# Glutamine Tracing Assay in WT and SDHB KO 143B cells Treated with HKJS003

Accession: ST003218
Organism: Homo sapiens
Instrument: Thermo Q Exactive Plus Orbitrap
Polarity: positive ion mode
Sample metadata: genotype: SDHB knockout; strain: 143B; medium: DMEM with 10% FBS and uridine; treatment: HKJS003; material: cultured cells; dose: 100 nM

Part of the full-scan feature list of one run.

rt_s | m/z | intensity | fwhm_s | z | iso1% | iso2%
4 | 81.071 | 6.9e4 | 12 | - | - | -
6 | 128.144 | 1.7e5 | 16 | - | - | -
6 | 126.128 | 1.1e5 | 12 | - | - | -
6 | 83.086 | 8.4e4 | 13 | - | - | -
6 | 214.253 | 2.6e4 | 45 | - | - | -
6 | 180.175 | 2.0e4 | 9 | - | - | -
7 | 256.264 | 2.9e4 | 26 | - | - | -
7 | 132.081 | 2.3e4 | 13 | - | - | -
9 | 790.589 | 2.3e4 | 23 | - | - | -
9 | 766.531 | 2.3e4 | 12 | - | - | -
9 | 110.097 | 2.0e4 | 15 | - | - | -
12 | 118.082 | 4.6e4 | 34 | - | - | -
12 | 78.956 | 3.0e4 | 105 | - | - | -
12 | 184.133 | 2.2e4 | 26 | - | - | -
12 | 170.154 | 2.2e4 | 12 | - | - | -
13 | 102.055 | 2.0e4 | 16 | - | - | -
15 | 107.071 | 2.1e4 | 22 | - | - | -
16 | 242.284 | 2.3e4 | 42 | - | - | -
18 | 107.086 | 2.2e4 | 12 | - | - | -
18 | 405.200 | 2.1e4 | 15 | - | - | -
18 | 600.468 | 2.1e4 | 15 | - | - | -
18 | 200.128 | 2.1e4 | 18 | - | - | -
21 | 156.042 | 2.6e4 | 18 | - | - | -
22 | 160.902 | 2.4e4 | 54 | - | - | -
22 | 163.076 | 2.3e4 | 19 | - | - | -
22 | 87.100 | 2.3e4 | 19 | - | - | -
22 | 87.056 | 2.0e4 | 25 | - | - | -
23 | 104.071 | 2.7e5 | 6 | - | - | -
23 | 105.045 | 8.1e4 | 7 | - | - | -
23 | 91.055 | 6.0e4 | 16 | - | - | -
23 | 235.181 | 2.7e4 | 72 | - | - | -
23 | 204.088 | 2.2e4 | 48 | - | - | -
23 | 510.359 | 2.0e4 | 13 | - | - | -
25 | 147.055 | 2.3e4 | 23 | - | - | -
25 | 686.202 | 2.0e4 | 41 | - | - | -
28 | 246.110 | 2.4e4 | 19 | - | - | -
29 | 136.062 | 2.9e5 | 29 | - | - | -
31 | 105.045 | 8.4e4 | 9 | - | - | -
31 | 659.514 | 2.3e4 | 48 | - | - | -
31 | 458.348 | 2.2e4 | 20 | - | - | -
32 | 280.163 | 2.2e4 | 15 | - | - | -
32 | 122.060 | 2.1e4 | 25 | - | - | -
34 | 126.078 | 2.6e4 | 13 | - | - | -
34 | 207.018 | 2.1e4 | 41 | - | - | -
34 | 200.201 | 2.0e4 | 12 | - | - | -
34 | 82.049 | 2.0e4 | 26 | - | - | -
35 | 401.247 | 2.4e4 | 15 | - | - | -
35 | 198.124 | 2.4e4 | 31 | - | - | -
37 | 104.071 | 3.2e5 | 13 | - | - | -
37 | 130.149 | 3.6e4 | 61 | - | - | -
37 | 251.185 | 2.9e4 | 15 | - | - | -
37 | 213.149 | 2.7e4 | 81 | - | - | -
37 | 152.107 | 2.6e4 | 20 | - | - | -
37 | 175.131 | 2.3e4 | 23 | - | - | -
37 | 139.018 | 2.1e4 | 19 | - | - | -
37 | 158.986 | 2.1e4 | 40 | - | - | -
38 | 201.160 | 3.2e4 | 88 | - | - | -
38 | 217.163 | 2.0e4 | 34 | - | - | -
40 | 139.123 | 2.0e5 | 15 | - | - | -
40 | 105.045 | 8.5e4 | 10 | - | - | -
40 | 152.082 | 2.1e4 | 15 | - | - | -
41 | 118.082 | 4.6e4 | 25 | - | - | -
41 | 72.045 | 2.6e4 | 78 | - | - | -
41 | 143.118 | 2.5e4 | 50 | - | - | -
41 | 169.097 | 2.4e4 | 16 | - | - | -
43 | 114.067 | 3.8e5 | 9 | - | - | -
43 | 150.113 | 2.5e4 | 37 | - | - | -
43 | 226.180 | 2.3e4 | 72 | - | - | -
43 | 496.421 | 2.1e4 | 37 | - | - | -
45 | 92.037 | 2.1e5 | 29 | - | - | -
45 | 199.133 | 2.4e4 | 18 | - | - | -
47 | 107.071 | 2.1e4 | 16 | - | - | -
48 | 130.155 | 1.1e5 | 16 | - | - | -
50 | 154.990 | 8.1e4 | 12 | - | - | -
50 | 118.091 | 4.5e4 | 28 | - | - | -
50 | 208.063 | 2.5e4 | 57 | - | - | -
51 | 91.055 | 6.8e4 | 19 | - | - | -
51 | 285.181 | 2.7e4 | 70 | - | - | -
53 | 314.269 | 2.9e4 | 63 | - | - | -
53 | 306.300 | 2.3e4 | 60 | - | - | -
53 | 790.588 | 2.1e4 | 23 | - | - | -
54 | 198.186 | 2.8e4 | 34 | - | - | -
54 | 412.190 | 2.7e4 | 98 | - | - | -
54 | 255.196 | 2.6e4 | 98 | - | - | -
54 | 166.123 | 2.5e4 | 97 | - | - | -
56 | 130.166 | 6.7e4 | 37 | - | - | -
56 | 130.144 | 3.5e4 | 31 | - | - | -
56 | 89.073 | 2.6e4 | 61 | - | - | -
56 | 87.100 | 2.0e4 | 20 | - | - | -
57 | 130.154 | 1.7e5 | 20 | 1 | 10 | -
57 | 291.253 | 2.6e4 | 15 | - | - | -
57 | 169.097 | 2.2e4 | 45 | - | - | -
59 | 130.154 | 1.5e5 | 37 | 1 | 12 | -
59 | 141.114 | 1.3e5 | 15 | - | - | -
59 | 130.207 | 3.1e4 | 41 | - | - | -
59 | 113.060 | 2.7e4 | 32 | - | - | -
59 | 130.177 | 2.4e4 | 25 | - | - | -
59 | 172.147 | 2.1e4 | 37 | - | - | -
59 | 175.131 | 2.1e4 | 6 | - | - | -
59 | 160.076 | 2.1e4 | 37 | - | - | -
59 | 141.066 | 2.1e4 | 41 | - | - | -
59 | 124.112 | 2.0e4 | 13 | - | - | -
60 | 74.061 | 2.8e5 | 28 | - | - | -
60 | 175.090 | 3.0e4 | 91 | - | - | -
60 | 147.056 | 2.4e4 | 78 | - | - | -
60 | 156.113 | 2.3e4 | 40 | - | - | -
62 | 114.092 | 2.2e5 | 44 | - | - | -
63 | 128.954 | 2.0e5 | 20 | - | - | -
63 | 130.164 | 1.6e5 | 59 | - | - | -
63 | 105.045 | 9.6e4 | 22 | - | - | -
63 | 130.168 | 3.8e4 | 53 | - | - | -
63 | 118.083 | 3.5e4 | 15 | - | - | -
63 | 167.118 | 2.3e4 | 66 | - | - | -
63 | 87.056 | 2.3e4 | 18 | - | - | -
64 | 131.156 | 8.8e4 | 61 | - | - | -
64 | 133.086 | 3.1e4 | 69 | - | - | -
64 | 473.305 | 3.1e4 | 95 | - | - | -
64 | 259.190 | 2.7e4 | 12 | - | - | -
64 | 107.071 | 2.3e4 | 18 | - | - | -
67 | 136.062 | 2.9e5 | 12 | - | - | -
67 | 118.091 | 3.9e4 | 22 | - | - | -
67 | 502.374 | 2.9e4 | 50 | - | - | -
67 | 130.112 | 2.5e4 | 23 | - | - | -
67 | 168.102 | 2.5e4 | 40 | - | - | -
67 | 709.516 | 2.4e4 | 10 | - | - | -
67 | 214.099 | 2.2e4 | 26 | - | - | -
67 | 132.081 | 2.2e4 | 56 | - | - | -
67 | 150.113 | 2.1e4 | 20 | - | - | -
67 | 196.126 | 2.0e4 | 34 | - | - | -
69 | 130.163 | 1.5e5 | 50 | - | - | -
69 | 222.112 | 3.6e4 | 18 | - | - | -
69 | 334.304 | 2.3e4 | 45 | - | - | -
69 | 378.358 | 2.1e4 | 13 | - | - | -
69 | 209.165 | 2.1e4 | 23 | - | - | -
70 | 128.954 | 2.1e5 | 12 | - | - | -
70 | 133.099 | 3.5e4 | 54 | - | - | -
70 | 223.169 | 2.7e4 | 54 | - | - | -
70 | 242.284 | 2.3e4 | 16 | - | - | -
70 | 207.070 | 2.1e4 | 18 | - | - | -
72 | 130.170 | 3.2e4 | 60 | - | - | -
72 | 163.076 | 2.7e4 | 51 | - | - | -
72 | 205.137 | 2.7e4 | 64 | - | - | -
72 | 494.566 | 2.5e4 | 70 | - | - | -
72 | 88.079 | 2.4e4 | 18 | - | - | -
72 | 127.123 | 2.3e4 | 7 | - | - | -
72 | 458.348 | 2.2e4 | 23 | - | - | -
72 | 133.105 | 2.2e4 | 44 | - | - | -
72 | 130.139 | 2.1e4 | 10 | - | - | -
72 | 96.064 | 2.1e4 | 61 | - | - | -
72 | 182.118 | 2.0e4 | 31 | - | - | -
73 | 91.055 | 7.8e4 | 25 | - | - | -
73 | 130.169 | 4.5e4 | 26 | - | - | -
73 | 198.124 | 2.4e4 | 53 | - | - | -
73 | 178.115 | 2.3e4 | 20 | - | - | -
75 | 140.127 | 2.6e4 | 16 | - | - | -
76 | 537.377 | 2.0e4 | 34 | - | - | -
78 | 600.468 | 2.4e4 | 37 | - | - | -
78 | 185.165 | 2.4e4 | 35 | - | - | -
78 | 81.070 | 2.3e4 | 29 | - | - | -
78 | 122.060 | 2.2e4 | 38 | - | - | -
79 | 123.941 | 2.8e4 | 45 | - | - | -
79 | 306.300 | 2.5e4 | 32 | - | - | -
79 | 305.269 | 2.5e4 | 34 | - | - | -
79 | 160.902 | 2.3e4 | 16 | - | - | -
79 | 154.134 | 2.3e4 | 15 | - | - | -
81 | 136.062 | 3.1e5 | 16 | - | - | -
81 | 280.163 | 2.6e4 | 34 | - | - | -
81 | 537.395 | 2.1e4 | 50 | - | - | -
81 | 134.081 | 2.0e4 | 29 | - | - | -
82 | 148.994 | 4.1e4 | 54 | - | - | -
82 | 180.102 | 2.7e4 | 76 | - | - | -
82 | 105.074 | 2.5e4 | 15 | - | - | -
82 | 153.091 | 2.2e4 | 34 | - | - | -
83 | 141.114 | 1.2e5 | 40 | - | - | -
83 | 126.077 | 2.4e4 | 37 | - | - | -
83 | 144.102 | 2.3e4 | 53 | - | - | -
83 | 422.258 | 2.1e4 | 10 | - | - | -
85 | 139.018 | 2.9e4 | 64 | - | - | -
85 | 180.130 | 2.6e4 | 69 | - | - | -
85 | 644.495 | 2.3e4 | 29 | - | - | -
85 | 279.101 | 2.0e4 | 13 | - | - | -
86 | 106.087 | 2.7e4 | 16 | - | - | -
86 | 214.253 | 2.5e4 | 41 | - | - | -
86 | 101.060 | 2.1e4 | 40 | - | - | -
86 | 152.082 | 2.0e4 | 20 | - | - | -
88 | 405.200 | 2.9e4 | 60 | - | - | -
88 | 222.112 | 2.8e4 | 29 | - | - | -
88 | 760.221 | 2.6e4 | 64 | - | - | -
88 | 178.131 | 2.4e4 | 28 | - | - | -
88 | 491.316 | 2.3e4 | 76 | - | - | -
88 | 130.144 | 2.1e4 | 15 | - | - | -
88 | 722.505 | 2.1e4 | 28 | - | - | -
88 | 107.071 | 2.1e4 | 29 | - | - | -
89 | 81.045 | 2.1e5 | 31 | - | - | -
89 | 105.045 | 9.0e4 | 19 | - | - | -
89 | 223.169 | 2.3e4 | 6 | - | - | -
89 | 192.122 | 2.3e4 | 41 | - | - | -
89 | 160.097 | 2.3e4 | 23 | - | - | -
91 | 538.390 | 3.0e4 | 9 | - | - | -
91 | 459.326 | 2.3e4 | 72 | - | - | -
91 | 113.060 | 2.1e4 | 25 | - | - | -
91 | 510.358 | 2.0e4 | 18 | - | - | -
92 | 114.067 | 3.6e5 | 9 | - | - | -
92 | 235.081 | 2.5e4 | 42 | - | - | -
92 | 353.207 | 2.5e4 | 23 | - | - | -
94 | 206.154 | 1.1e5 | 50 | - | - | -
94 | 222.149 | 3.9e4 | 37 | - | - | -
94 | 158.986 | 2.9e4 | 44 | - | - | -
94 | 156.150 | 2.3e4 | 20 | - | - | -
94 | 185.165 | 2.2e4 | 23 | - | - | -
94 | 198.113 | 2.0e4 | 54 | - | - | -
95 | 129.066 | 2.4e4 | 25 | - | - | -
95 | 458.348 | 2.1e4 | 25 | - | - | -
95 | 212.033 | 2.0e4 | 9 | - | - | -
97 | 118.090 | 4.2e4 | 18 | - | - | -
97 | 118.082 | 4.2e4 | 31 | - | - | -
97 | 158.165 | 3.0e4 | 34 | - | - | -
97 | 208.133 | 2.7e4 | 73 | - | - | -
97 | 150.113 | 2.5e4 | 29 | - | - | -
97 | 343.131 | 2.4e4 | 61 | - | - | -
97 | 208.063 | 2.2e4 | 23 | - | - | -
97 | 220.170 | 2.2e4 | 92 | - | - | -
97 | 334.304 | 2.1e4 | 16 | - | - | -
97 | 659.514 | 2.0e4 | 15 | - | - | -
98 | 130.154 | 7.9e4 | 74 | - | - | -
98 | 161.096 | 2.9e4 | 91 | - | - | -
98 | 150.092 | 2.6e4 | 40 | - | - | -
98 | 93.041 | 2.1e4 | 10 | - | - | -
100 | 244.191 | 2.7e4 | 7 | - | - | -
100 | 393.298 | 2.6e4 | 29 | - | - | -
100 | 319.055 | 2.2e4 | 13 | - | - | -
101 | 237.196 | 2.3e5 | 53 | 1 | 20 | -
101 | 141.066 | 2.3e4 | 10 | - | - | -
101 | 259.191 | 2.1e4 | 34 | - | - | -
103 | 107.967 | 7.0e4 | 85 | - | - | -
103 | 143.118 | 2.3e4 | 19 | - | - | -
104 | 128.954 | 2.3e5 | 32 | - | - | -
104 | 118.091 | 4.2e4 | 41 | - | - | -
104 | 199.133 | 2.7e4 | 13 | - | - | -
105 | 81.045 | 2.1e5 | 10 | - | - | -
105 | 124.059 | 2.6e4 | 100 | - | - | -
105 | 205.137 | 2.4e4 | 25 | - | - | -
105 | 100.040 | 2.3e4 | 34 | - | - | -
105 | 205.086 | 2.2e4 | 12 | - | - | -
107 | 130.155 | 6.2e4 | 19 | - | - | -
107 | 196.133 | 3.1e4 | 95 | - | - | -
107 | 168.123 | 2.7e4 | 28 | - | - | -
107 | 139.988 | 2.5e4 | 69 | - | - | -
108 | 105.045 | 9.6e4 | 89 | - | - | -
108 | 123.081 | 3.0e4 | 104 | - | - | -
108 | 113.060 | 2.3e4 | 13 | - | - | -
111 | 797.531 | 3.5e4 | 6 | - | - | -
113 | 385.274 | 4.0e5 | 9 | 1 | 30 | -
113 | 838.560 | 3.4e5 | 9 | 1 | 52 | -
113 | 792.577 | 1.6e5 | 6 | - | - | -
113 | 311.258 | 1.4e5 | 10 | - | - | -
113 | 766.563 | 1.2e5 | 4 | - | - | -
113 | 884.544 | 1.2e5 | 7 | 1 | 77 | -
113 | 866.591 | 1.0e5 | 6 | - | - | -
113 | 337.274 | 8.4e4 | 9 | - | - | -
113 | 814.561 | 6.5e4 | 16 | - | - | -
113 | 775.548 | 6.3e4 | 7 | - | - | -
113 | 361.274 | 5.5e4 | 6 | - | - | -
113 | 864.574 | 5.1e4 | 7 | - | - | -
113 | 387.290 | 4.6e4 | 9 | - | - | -
113 | 325.274 | 3.2e4 | 6 | - | - | -
114 | 520.356 | 3.7e5 | 7 | 1 | 32 | -
114 | 790.568 | 2.1e5 | 14 | - | - | -
114 | 313.274 | 1.8e5 | 9 | - | - | -
114 | 488.356 | 1.5e5 | 7 | 1 | 52 | -
114 | 577.520 | 1.3e5 | 9 | 1 | 43 | -
114 | 836.545 | 1.2e5 | 9 | 1 | 60 | -
114 | 812.545 | 1.1e5 | 7 | 1 | 44 | -
114 | 887.564 | 7.8e4 | 7 | - | - | -
114 | 810.529 | 6.9e4 | 7 | - | - | -
114 | 232.191 | 4.2e4 | 82 | - | - | -
114 | 285.243 | 4.2e4 | 6 | - | - | -
116 | 708.512 | 3.8e5 | 10 | 1 | 47 | 14
116 | 904.591 | 2.8e5 | 9 | 1 | 57 | 29
116 | 627.535 | 2.6e5 | 9 | 1 | 48 | 20
116 | 902.576 | 2.2e5 | 9 | 1 | 47 | -
116 | 625.520 | 1.9e5 | 9 | 1 | 37 | -
116 | 788.545 | 1.8e5 | 9 | 1 | 56 | -
116 | 762.530 | 1.6e5 | 7 | 1 | 41 | 69
116 | 408.369 | 1.5e5 | 17 | - | - | -
116 | 364.342 | 1.1e5 | 14 | - | - | -
116 | 603.536 | 1.1e5 | 7 | - | - | -
116 | 776.556 | 9.7e4 | 9 | - | - | -
116 | 492.324 | 8.9e4 | 9 | - | - | -
116 | 488.326 | 8.4e4 | 6 | - | - | -
116 | 475.298 | 7.0e4 | 7 | - | - | -
116 | 605.551 | 6.2e4 | 7 | - | - | -
116 | 575.504 | 5.8e4 | 6 | - | - | -
116 | 496.421 | 5.4e4 | 14 | - | - | -
117 | 531.408 | 1.5e5 | 17 | - | - | -
117 | 468.390 | 1.3e5 | 16 | - | - | -
117 | 460.294 | 1.1e5 | 9 | - | - | -
117 | 420.293 | 1.0e5 | 10 | - | - | -
117 | 336.311 | 9.8e4 | 17 | - | - | -
117 | 504.321 | 8.2e4 | 7 | - | - | -
117 | 774.542 | 7.3e4 | 6 | - | - | -
117 | 400.244 | 7.3e4 | 99 | - | - | -
117 | 876.559 | 4.6e4 | 6 | - | - | -
119 | 766.537 | 4.0e5 | 10 | 1 | 60 | -
119 | 750.543 | 3.5e5 | 9 | 1 | 41 | -
119 | 768.553 | 3.2e5 | 13 | 1 | 45 | -
119 | 748.527 | 2.7e5 | 9 | 1 | 48 | -
119 | 752.559 | 2.2e5 | 10 | 1 | 45 | -
119 | 794.569 | 1.9e5 | 13 | 1 | 47 | -
119 | 792.554 | 1.6e5 | 10 | 1 | 63 | -
119 | 84.620 | 1.5e5 | 6 | - | - | -
119 | 880.587 | 1.4e5 | 12 | 1 | 57 | -
119 | 742.538 | 1.3e5 | 17 | 1 | 50 | -
119 | 740.523 | 1.3e5 | 9 | 1 | 53 | -
119 | 84.396 | 1.1e5 | 4 | - | - | -
119 | 722.511 | 1.0e5 | 12 | - | - | -
119 | 352.231 | 1.0e5 | 10 | - | - | -
119 | 628.195 | 8.2e4 | 6 | - | - | -
119 | 554.176 | 7.6e4 | 7 | - | - | -
119 | 778.575 | 7.2e4 | 12 | - | - | -
119 | 371.101 | 6.6e4 | 6 | - | - | -
119 | 429.373 | 6.3e4 | 6 | - | - | -
120 | 804.554 | 3.6e5 | 12 | 1 | 54 | -
120 | 856.584 | 3.5e5 | 10 | 1 | 61 | -
120 | 854.569 | 3.4e5 | 10 | 1 | 49 | -
120 | 813.620 | 2.8e5 | 16 | - | - | -
120 | 858.599 | 2.1e5 | 10 | 1 | 55 | -
120 | 778.538 | 2.0e5 | 12 | 1 | 49 | -
120 | 87.511 | 2.0e5 | 7 | - | - | -
120 | 716.523 | 1.8e5 | 13 | 1 | 45 | -
120 | 770.568 | 1.7e5 | 14 | 1 | 52 | -
120 | 860.616 | 1.7e5 | 10 | 1 | 38 | -
120 | 190.050 | 1.7e5 | 13 | - | - | -
120 | 89.842 | 1.5e5 | 6 | - | - | -
120 | 791.572 | 1.1e5 | 19 | - | - | -
120 | 86.952 | 1.0e5 | 9 | - | - | -
120 | 512.416 | 1.0e5 | 14 | - | - | -
120 | 538.520 | 9.7e4 | 12 | - | - | -
120 | 882.601 | 8.8e4 | 12 | 1 | 58 | -
120 | 702.541 | 8.4e4 | 14 | - | - | -
120 | 878.571 | 8.3e4 | 10 | 1 | 52 | -
120 | 764.559 | 8.3e4 | 9 | - | - | -
120 | 92.509 | 8.0e4 | 10 | - | - | -
120 | 822.599 | 7.3e4 | 12 | - | - | -
120 | 89.954 | 7.1e4 | 12 | - | - | -
120 | 820.584 | 6.9e4 | 10 | - | - | -
120 | 690.508 | 6.4e4 | 9 | - | - | -
120 | 88.065 | 5.3e4 | 7 | - | - | -
120 | 884.611 | 4.8e4 | 7 | - | - | -
121 | 800.616 | 1.9e5 | 20 | 1 | 50 | -
121 | 84.397 | 1.9e5 | 12 | - | - | -
121 | 720.552 | 1.8e5 | 17 | - | - | -
121 | 338.342 | 1.7e5 | 10 | - | - | -
121 | 81.506 | 1.7e5 | 7 | - | - | -
121 | 87.176 | 1.7e5 | 13 | - | - | -
121 | 424.363 | 1.4e5 | 13 | - | - | -
121 | 380.337 | 1.2e5 | 19 | - | - | -
121 | 226.180 | 1.2e5 | 12 | - | - | -
121 | 728.523 | 1.1e5 | 14 | - | - | -
121 | 818.569 | 8.7e4 | 9 | - | - | -
121 | 828.553 | 8.7e4 | 9 | - | - | -
121 | 87.287 | 8.5e4 | 13 | - | - | -
121 | 452.395 | 8.5e4 | 12 | - | - | -
121 | 89.618 | 8.0e4 | 10 | - | - | -
121 | 88.289 | 7.6e4 | 12 | - | - | -
121 | 688.526 | 7.4e4 | 12 | - | - | -
121 | 363.311 | 7.0e4 | 16 | - | - | -
121 | 90.066 | 6.9e4 | 12 | - | - | -
121 | 81.171 | 6.5e4 | 10 | - | - | -
121 | 297.084 | 5.6e4 | 7 | - | - | -
121 | 87.623 | 5.6e4 | 13 | - | - | -
121 | 752.521 | 5.6e4 | 9 | - | - | -
121 | 87.063 | 5.3e4 | 7 | - | - | -
121 | 600.468 | 5.1e4 | 17 | - | - | -
121 | 728.558 | 4.4e4 | 13 | - | - | -
121 | 439.383 | 4.1e4 | 9 | - | - | -
123 | 742.577 | 3.9e5 | 14 | 1 | 55 | -
123 | 740.584 | 2.9e5 | 16 | 1 | 44 | -
123 | 822.636 | 2.6e5 | 19 | 1 | 62 | -
123 | 421.317 | 2.3e5 | 10 | - | - | -
123 | 712.557 | 1.5e5 | 13 | 1 | 40 | -
123 | 91.055 | 1.3e5 | 54 | - | - | -
123 | 798.599 | 9.9e4 | 17 | 1 | 63 | -
123 | 449.349 | 8.4e4 | 6 | - | - | -
123 | 352.321 | 7.5e4 | 6 | - | - | -
123 | 740.556 | 6.8e4 | 14 | - | - | -
123 | 556.443 | 6.4e4 | 20 | - | - | -
123 | 304.175 | 6.4e4 | 6 | - | - | -
123 | 436.400 | 6.2e4 | 6 | - | - | -
123 | 82.952 | 5.8e4 | 9 | - | - | -
123 | 78.280 | 5.3e4 | 9 | - | - | -
124 | 690.542 | 3.6e5 | 13 | 1 | 42 | -
124 | 754.539 | 3.0e5 | 13 | 1 | 46 | -
124 | 354.091 | 2.6e5 | 10 | - | - | -
124 | 84.621 | 2.6e5 | 16 | - | - | -
124 | 82.956 | 1.5e5 | 10 | - | - | -
124 | 79.841 | 1.3e5 | 13 | - | - | -
124 | 415.211 | 1.2e5 | 7 | - | - | -
124 | 84.284 | 1.2e5 | 16 | - | - | -
124 | 796.583 | 1.1e5 | 13 | 1 | 73 | -
